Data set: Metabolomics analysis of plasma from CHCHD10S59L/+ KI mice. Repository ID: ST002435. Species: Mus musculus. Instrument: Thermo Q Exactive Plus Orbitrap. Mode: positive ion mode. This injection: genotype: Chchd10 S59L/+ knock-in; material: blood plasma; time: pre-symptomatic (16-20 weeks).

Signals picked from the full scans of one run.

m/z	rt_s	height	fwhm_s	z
804.848	366	3.7e6	6	1
200.090	366	3.2e6	14	-
498.903	366	3.3e7	8	1
566.890	366	2.7e7	7	1
634.878	366	2.2e7	7	1
702.866	366	1.6e7	7	1
838.842	366	5.7e6	7	-
736.860	366	2.6e6	6	-
364.122	369	3.7e6	4	1
319.151	369	3.2e6	5	1
141.066	374	5.3e6	3	1
210.051	375	3.2e7	6	1
346.026	375	8.2e6	6	1
120.081	376	6.7e7	6	1
103.055	376	8.0e6	6	1
166.087	377	6.6e7	6	1
122.097	379	3.5e6	22	1
116.071	381	2.6e6	63	-
102.092	381	3.4e6	2	1
202.180	381	2.2e8	2	1
497.348	387	2.8e6	3	1
176.066	393	9.5e6	6	1
132.102	394	7.6e7	5	1
86.097	394	5.2e7	5	1
87.101	394	2.9e6	5	1
364.123	396	3.7e6	1	1
338.245	401	2.8e6	6	1
226.046	402	5.0e6	4	-
182.082	402	1.8e7	4	1
136.076	402	6.9e6	5	1
165.055	402	5.9e6	5	1
123.045	402	2.8e6	5	1
257.994	404	4.5e6	3	1
122.925	407	9.1e7	7	1
290.848	407	5.6e7	6	1
206.886	407	5.2e7	7	1
542.733	407	1.8e7	6	1
458.771	407	1.5e7	6	-
460.769	407	6.0e6	6	1
374.810	407	4.4e6	6	1
626.695	407	4.4e6	6	1
710.657	407	2.9e6	6	1
274.874	411	2.7e6	11	1
112.896	411	2.6e6	2	-
834.604	414	1.9e7	3	1
832.589	414	4.2e6	4	1
114.032	414	5.2e6	6	1
76.077	416	8.1e7	6	1
151.144	416	3.5e7	5	1
225.971	416	4.2e6	5	1
77.080	416	2.7e6	6	-
133.032	416	3.5e6	5	1
150.059	416	1.2e7	6	1
810.604	417	1.1e8	3	1
809.591	417	1.1e7	5	-
848.560	417	1.1e7	4	1
794.609	417	3.1e6	4	1
806.572	419	1.2e8	3	1
844.529	419	1.4e7	3	1
796.588	420	4.0e6	3	1
782.572	422	2.3e8	4	1
820.528	422	3.3e7	4	1
804.556	422	2.9e6	5	1
769.597	422	2.6e6	3	1
812.619	423	2.2e7	4	1
768.593	423	4.9e6	3	-
780.557	424	1.8e7	3	1
818.513	424	3.1e6	3	1
800.619	425	9.5e6	4	1
823.545	426	2.8e6	6	-
822.542	427	6.4e6	6	-
784.588	428	1.0e8	5	1
786.603	428	4.2e8	4	1
824.559	428	2.2e7	5	1
782.572	429	5.6e7	3	1
820.526	430	3.8e6	2	1
772.588	430	2.0e7	3	1
806.557	431	5.0e6	4	1
798.541	431	9.5e6	4	1
761.590	432	7.4e7	5	1
125.000	433	4.3e6	5	-
780.555	433	7.7e6	6	1
758.572	433	7.0e8	4	1
184.074	433	1.6e7	5	1
98.985	433	3.1e6	4	-
796.527	434	3.0e7	6	1
746.608	434	4.1e6	3	1
744.593	434	2.6e6	3	1
756.557	435	1.0e7	7	1
746.571	435	3.3e6	3	1
744.557	436	5.8e6	2	1
816.578	437	1.9e7	4	1
732.557	437	9.4e6	4	1
802.597	437	3.6e6	11	-
800.583	438	1.6e7	4	1
734.572	438	2.8e7	3	1
798.568	438	5.2e6	5	1
772.527	438	2.7e6	3	1
814.563	439	4.2e6	7	1
796.554	439	3.2e6	4	1
828.542	440	3.0e6	3	1
150.113	443	2.2e7	6	1
788.546	444	3.6e7	4	1
826.502	444	4.6e6	4	1
810.503	444	3.6e6	4	1
772.551	444	3.4e7	4	1
774.566	448	8.2e6	12	1
378.782	448	3.6e6	5	2
246.171	449	6.0e6	5	1
120.102	449	8.7e6	5	1
102.092	449	3.4e6	6	1
818.593	450	1.2e7	6	-
819.597	451	6.0e6	6	-
816.578	452	3.4e6	7	-
118.087	452	5.3e7	5	1
72.082	452	5.6e7	5	1
73.085	452	2.6e6	5	1
790.562	458	2.2e7	8	1
828.515	458	3.2e6	8	1
159.077	460	2.9e6	8	1
828.543	467	2.7e6	5	1
678.473	477	7.5e6	4	1
680.452	477	3.3e6	3	1
232.155	481	2.9e7	4	1
104.108	484	8.6e8	6	1
60.082	485	4.0e6	6	-
105.105	485	3.6e6	6	1
105.114	485	2.9e6	5	-
134.082	486	2.5e6	108	-
104.136	486	2.8e6	3	-
104.118	486	4.2e6	3	1
662.441	489	2.6e6	4	-
650.441	490	1.5e7	4	1
666.436	499	5.1e6	4	1
813.687	500	7.3e6	4	1
811.672	500	6.1e6	4	1
636.426	502	4.1e6	5	1
150.113	508	6.2e6	51	-
660.426	509	4.3e6	4	1
160.134	510	1.3e8	5	1
120.066	510	2.0e7	5	1
74.061	510	7.9e6	5	1
102.056	510	6.7e6	5	-
146.082	512	5.2e6	53	-
623.419	512	3.3e6	4	-
645.401	513	2.7e6	4	-
137.071	514	2.9e7	5	1
646.410	517	2.6e6	4	1
589.434	519	2.8e6	5	1
130.087	521	2.0e7	6	1
218.139	524	2.9e7	3	1
703.577	528	2.6e7	4	1
638.405	528	3.9e6	4	1
701.562	530	7.4e6	4	1
622.410	531	1.5e7	4	1
689.562	531	4.8e6	3	1
90.056	532	3.7e7	4	1
606.378	532	5.0e6	4	1
116.071	534	2.2e8	2	-
116.071	535	3.2e8	1	1
150.113	535	4.1e6	1	-
70.066	535	6.2e7	5	1
650.405	536	4.0e6	4	1
620.395	536	2.5e6	5	1
608.394	539	2.9e6	6	1
610.374	539	9.5e6	3	1
106.051	540	6.5e6	4	1
594.378	544	1.9e7	5	1
132.066	547	1.1e7	4	1
575.419	548	3.7e6	4	1
118.087	553	1.8e7	5	1
148.134	553	2.6e6	5	1
596.358	555	7.3e6	3	1
580.363	555	5.4e6	5	1
144.102	556	3.8e6	4	1
568.342	556	4.9e6	4	1
148.061	558	5.6e6	4	1
544.341	560	1.4e7	3	1
524.373	562	9.4e7	4	1
184.074	562	3.0e6	4	1
546.356	562	3.5e6	3	1
522.357	565	4.0e7	4	1
90.056	565	1.2e7	4	1
146.118	568	1.8e7	4	1
552.404	568	5.5e6	3	1
510.357	568	3.2e6	3	1
204.124	569	4.0e8	4	1
85.029	569	3.3e6	4	1
133.061	571	6.6e6	5	1
430.128	571	4.9e6	4	1
520.341	572	9.1e7	3	1
550.388	572	8.2e6	3	1
538.388	573	9.6e6	3	1
570.347	574	2.8e6	3	1
534.297	574	5.5e6	3	-
496.341	575	2.2e8	3	1
568.341	575	4.2e7	4	1
184.074	575	7.6e6	5	1
518.323	575	3.8e6	4	-
627.411	576	8.7e6	2	1
